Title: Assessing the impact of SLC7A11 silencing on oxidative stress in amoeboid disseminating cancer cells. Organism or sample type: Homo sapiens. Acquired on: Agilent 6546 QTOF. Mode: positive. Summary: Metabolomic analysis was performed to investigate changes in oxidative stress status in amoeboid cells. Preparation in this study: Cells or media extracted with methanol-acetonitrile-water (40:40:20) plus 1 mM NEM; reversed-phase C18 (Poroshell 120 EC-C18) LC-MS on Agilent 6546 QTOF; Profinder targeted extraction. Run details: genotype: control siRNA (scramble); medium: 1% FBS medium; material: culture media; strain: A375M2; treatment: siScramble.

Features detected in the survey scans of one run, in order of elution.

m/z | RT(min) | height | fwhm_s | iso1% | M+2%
333.008 | 4.56 | 7.7e3 | 26 | - | -
140.949 | 4.63 | 1.6e4 | 38 | - | -
372.870 | 4.76 | 7.0e3 | 48 | - | -
246.933 | 4.76 | 6.9e3 | 31 | - | -
241.128 | 4.76 | 6.5e3 | 19 | - | -
394.979 | 4.78 | 1.0e4 | 47 | - | -
148.991 | 4.79 | 1.3e4 | 21 | - | -
196.916 | 4.81 | 7.9e3 | 26 | - | -
117.930 | 4.81 | 6.9e3 | 30 | - | -
394.852 | 4.88 | 6.6e3 | 27 | - | -
326.918 | 4.89 | 8.1e3 | 8 | - | -
203.051 | 4.91 | 1.5e4 | 34 | - | -
167.092 | 4.91 | 7.4e3 | 10 | - | -
512.103 | 4.93 | 1.1e4 | 5 | 25 | -
242.977 | 4.93 | 9.3e3 | 33 | - | -
362.194 | 4.94 | 4.8e4 | 4 | 18 | -
490.120 | 4.94 | 3.0e4 | 5 | 17 | 9
440.139 | 4.94 | 1.8e4 | 4 | - | -
591.162 | 4.94 | 1.2e4 | 4 | - | -
126.935 | 4.94 | 9.7e3 | 28 | - | -
128.985 | 4.98 | 4.0e4 | 25 | 6 | -
157.096 | 4.98 | 3.5e4 | 20 | - | -
275.060 | 4.98 | 3.1e4 | 18 | 14 | -
348.912 | 4.98 | 1.4e4 | 17 | - | -
232.099 | 4.98 | 1.0e4 | 19 | - | -
262.127 | 4.98 | 8.9e3 | 6 | - | -
488.969 | 4.98 | 8.7e3 | 16 | - | -
264.897 | 4.98 | 7.7e3 | 14 | - | -
110.975 | 4.99 | 3.5e4 | 11 | - | -
445.006 | 4.99 | 3.4e4 | 20 | 16 | -
143.081 | 4.99 | 3.1e4 | 20 | - | -
258.143 | 4.99 | 2.6e4 | 7 | 19 | -
218.939 | 4.99 | 2.2e4 | 31 | - | -
466.988 | 4.99 | 1.8e4 | 16 | 14 | -
434.843 | 4.99 | 1.8e4 | 25 | - | -
202.923 | 4.99 | 1.8e4 | 21 | - | -
214.927 | 4.99 | 1.4e4 | 19 | - | -
468.130 | 4.99 | 1.1e4 | 21 | 26 | -
440.860 | 4.99 | 9.7e3 | 8 | - | -
100.075 | 4.99 | 9.6e3 | 6 | - | -
456.825 | 4.99 | 9.3e3 | 28 | - | -
135.002 | 4.99 | 9.0e3 | 29 | - | -
429.028 | 4.99 | 8.5e3 | 19 | 29 | 36
173.011 | 4.99 | 8.0e3 | 10 | - | -
132.065 | 4.99 | 7.0e3 | 11 | - | -
112.039 | 4.99 | 6.9e3 | 23 | - | -
632.787 | 4.99 | 6.4e3 | 19 | - | -
262.964 | 4.99 | 6.1e3 | 9 | - | -
128.070 | 5.01 | 4.1e4 | 20 | 10 | -
242.916 | 5.01 | 2.7e4 | 12 | - | -
281.123 | 5.01 | 2.6e4 | 10 | 17 | -
412.861 | 5.01 | 2.6e4 | 42 | - | -
195.121 | 5.01 | 1.7e4 | 12 | - | -
219.016 | 5.01 | 1.5e4 | 12 | - | -
167.080 | 5.01 | 1.5e4 | 20 | 14 | -
566.842 | 5.01 | 1.3e4 | 93 | - | -
396.895 | 5.01 | 1.3e4 | 125 | - | -
418.877 | 5.01 | 1.2e4 | 27 | - | -
113.008 | 5.01 | 1.0e4 | 16 | - | -
588.822 | 5.01 | 1.0e4 | 32 | - | -
620.969 | 5.01 | 9.7e3 | 20 | 19 | -
115.086 | 5.01 | 8.8e3 | 11 | - | -
258.881 | 5.01 | 8.6e3 | 30 | - | -
269.051 | 5.01 | 7.1e3 | 8 | - | -
329.063 | 5.01 | 6.4e3 | 12 | - | -
252.142 | 5.01 | 6.3e3 | 30 | - | -
236.899 | 5.03 | 4.0e4 | 36 | - | -
185.100 | 5.03 | 4.0e4 | 23 | - | -
267.143 | 5.03 | 2.7e4 | 17 | 18 | -
304.948 | 5.03 | 2.7e4 | 18 | - | -
213.086 | 5.03 | 2.3e4 | 18 | 16 | -
286.175 | 5.03 | 1.8e4 | 5 | - | -
288.971 | 5.03 | 1.6e4 | 14 | 23 | 31
374.903 | 5.03 | 1.6e4 | 54 | 19 | 25
290.959 | 5.03 | 9.0e3 | 9 | - | -
610.805 | 5.03 | 8.6e3 | 33 | - | -
450.809 | 5.03 | 7.3e3 | 28 | - | -
139.023 | 5.03 | 6.8e3 | 11 | - | -
310.952 | 5.03 | 6.7e3 | 17 | - | -
174.990 | 5.03 | 6.7e3 | 9 | - | -
642.950 | 5.03 | 6.5e3 | 24 | - | -
398.873 | 5.03 | 6.3e3 | 11 | - | -
100.990 | 5.04 | 2.2e4 | 22 | - | -
326.929 | 5.04 | 1.7e4 | 20 | - | -
235.118 | 5.04 | 1.3e4 | 10 | 24 | -
374.914 | 5.04 | 1.1e4 | 44 | - | -
239.032 | 5.04 | 9.9e3 | 20 | - | -
376.891 | 5.04 | 9.6e3 | 47 | - | -
240.998 | 5.04 | 7.0e3 | 12 | - | -
218.888 | 5.06 | 9.0e3 | 35 | - | -
482.953 | 5.06 | 7.6e3 | 25 | - | -
122.059 | 5.08 | 1.2e4 | 11 | - | -
342.895 | 5.09 | 1.6e4 | 32 | - | -
204.122 | 5.13 | 4.1e4 | 8 | 14 | -
226.044 | 5.13 | 1.7e4 | 29 | 14 | -
138.064 | 5.14 | 1.5e4 | 38 | - | -
130.085 | 5.16 | 2.8e4 | 11 | 11 | -
662.031 | 5.16 | 8.0e3 | 12 | - | -
227.138 | 5.16 | 6.8e3 | 8 | - | -
486.068 | 5.18 | 1.2e4 | 12 | - | -
147.112 | 5.18 | 7.5e3 | 10 | - | -
181.096 | 5.19 | 3.0e4 | 11 | - | -
294.140 | 5.19 | 2.7e4 | 13 | 17 | -
199.070 | 5.19 | 9.0e3 | 37 | - | -
380.012 | 5.21 | 1.2e4 | 42 | - | -
433.937 | 5.21 | 7.6e3 | 45 | - | -
220.036 | 5.21 | 7.0e3 | 26 | - | -
417.971 | 5.23 | 1.4e4 | 51 | - | -
104.052 | 5.24 | 4.6e4 | 8 | - | -
204.062 | 5.24 | 4.3e4 | 48 | - | -
102.054 | 5.24 | 2.6e4 | 11 | - | -
254.148 | 5.24 | 1.2e4 | 13 | - | -
104.057 | 5.24 | 9.7e3 | 33 | - | -
363.967 | 5.24 | 7.5e3 | 11 | - | -
105.000 | 5.24 | 6.5e3 | 10 | - | -
593.931 | 5.24 | 6.5e3 | 50 | - | -
401.100 | 5.26 | 1.4e4 | 20 | 22 | -
571.952 | 5.28 | 1.0e4 | 45 | - | -
220.027 | 5.31 | 1.5e4 | 41 | 22 | -
121.071 | 5.31 | 1.2e4 | 41 | - | -
106.047 | 5.33 | 9.3e3 | 38 | - | -
396.993 | 5.33 | 6.7e3 | 41 | - | -
363.153 | 5.34 | 2.3e4 | 41 | - | -
147.051 | 5.34 | 2.0e4 | 40 | - | -
112.050 | 5.36 | 2.3e4 | 48 | - | -
288.201 | 5.36 | 1.1e4 | 12 | 20 | -
182.089 | 5.38 | 3.7e4 | 17 | - | -
135.067 | 5.38 | 1.5e4 | 40 | - | -
471.076 | 5.38 | 1.3e4 | 20 | 24 | 14
167.059 | 5.38 | 7.3e3 | 32 | - | -
103.060 | 5.38 | 6.7e3 | 38 | - | -
258.107 | 5.39 | 1.8e4 | 32 | - | -
107.055 | 5.39 | 8.7e3 | 40 | - | -
158.080 | 5.39 | 7.5e3 | 38 | - | -
137.086 | 5.41 | 1.7e4 | 34 | - | -
208.047 | 5.41 | 1.4e4 | 20 | - | -
280.089 | 5.41 | 1.2e4 | 45 | - | -
276.034 | 5.41 | 9.6e3 | 19 | - | -
358.043 | 5.41 | 7.8e3 | 35 | - | -
503.913 | 5.41 | 6.9e3 | 27 | - | -
252.030 | 5.41 | 6.8e3 | 21 | - | -
118.016 | 5.43 | 5.0e4 | 21 | 7 | 7
108.080 | 5.43 | 2.5e4 | 35 | 14 | -
205.048 | 5.43 | 1.4e4 | 18 | - | -
717.014 | 5.43 | 8.5e3 | 16 | - | -
663.907 | 5.43 | 8.0e3 | 25 | - | -
148.022 | 5.43 | 7.1e3 | 18 | - | -
641.928 | 5.44 | 1.5e4 | 22 | - | -
541.052 | 5.44 | 8.3e3 | 17 | - | -
118.071 | 5.44 | 7.4e3 | 43 | - | -
117.056 | 5.46 | 3.2e4 | 38 | - | -
296.020 | 5.46 | 1.3e4 | 19 | - | -
290.006 | 5.46 | 1.1e4 | 17 | - | -
465.966 | 5.48 | 4.1e4 | 22 | - | -
433.129 | 5.48 | 2.1e4 | 19 | 26 | 11
149.048 | 5.48 | 2.0e4 | 19 | - | -
147.014 | 5.48 | 1.3e4 | 21 | - | -
525.086 | 5.48 | 1.3e4 | 14 | 28 | 26
471.978 | 5.48 | 8.3e3 | 24 | - | -
336.036 | 5.48 | 6.3e3 | 21 | - | -
251.054 | 5.49 | 1.2e4 | 20 | - | -
449.989 | 5.49 | 9.9e3 | 21 | 38 | -
451.979 | 5.49 | 6.2e3 | 20 | - | -
275.041 | 5.51 | 1.8e4 | 17 | - | -
487.946 | 5.51 | 1.4e4 | 24 | - | -
128.015 | 5.51 | 1.2e4 | 21 | - | -
105.051 | 5.51 | 9.0e3 | 37 | - | -
244.015 | 5.51 | 6.7e3 | 24 | - | -
493.960 | 5.53 | 6.7e3 | 33 | - | -
147.029 | 5.54 | 1.0e4 | 19 | - | -
101.038 | 5.54 | 9.8e3 | 35 | - | -
159.042 | 5.56 | 7.9e3 | 21 | - | -
170.099 | 5.59 | 9.5e3 | 28 | - | -
184.085 | 5.61 | 6.6e3 | 31 | - | -
374.909 | 5.64 | 1.0e4 | 7 | - | -
237.083 | 5.66 | 9.9e3 | 22 | - | -
116.940 | 5.73 | 2.1e4 | 50 | - | -
450.809 | 5.76 | 6.7e3 | 45 | - | -
102.925 | 5.78 | 2.0e4 | 43 | - | -
374.914 | 5.78 | 9.7e3 | 63 | - | -
117.930 | 5.78 | 8.4e3 | 34 | - | -
328.098 | 5.79 | 1.6e4 | 29 | - | -
922.003 | 5.79 | 1.1e4 | 56 | 29 | -
198.939 | 5.81 | 2.1e4 | 53 | 23 | 25
246.933 | 5.81 | 9.0e3 | 42 | - | -
203.051 | 5.81 | 7.5e3 | 30 | - | -
180.929 | 5.83 | 1.4e4 | 40 | - | -
298.869 | 5.83 | 9.5e3 | 24 | - | -
230.889 | 5.84 | 7.3e3 | 48 | - | -
214.926 | 5.86 | 1.4e4 | 38 | - | -
604.789 | 5.86 | 7.7e3 | 36 | - | -
428.827 | 5.89 | 2.1e4 | 44 | - | -
218.888 | 5.89 | 9.1e3 | 46 | - | -
223.067 | 5.96 | 2.3e4 | 16 | 12 | -
126.935 | 5.96 | 9.3e3 | 27 | - | -
140.949 | 5.98 | 9.4e3 | 43 | - | -
374.903 | 6.03 | 1.4e4 | 38 | - | -
414.995 | 6.03 | 1.4e4 | 16 | 16 | -
201.086 | 6.04 | 4.9e4 | 9 | 14 | -
113.070 | 6.04 | 4.4e4 | 12 | 8 | 11
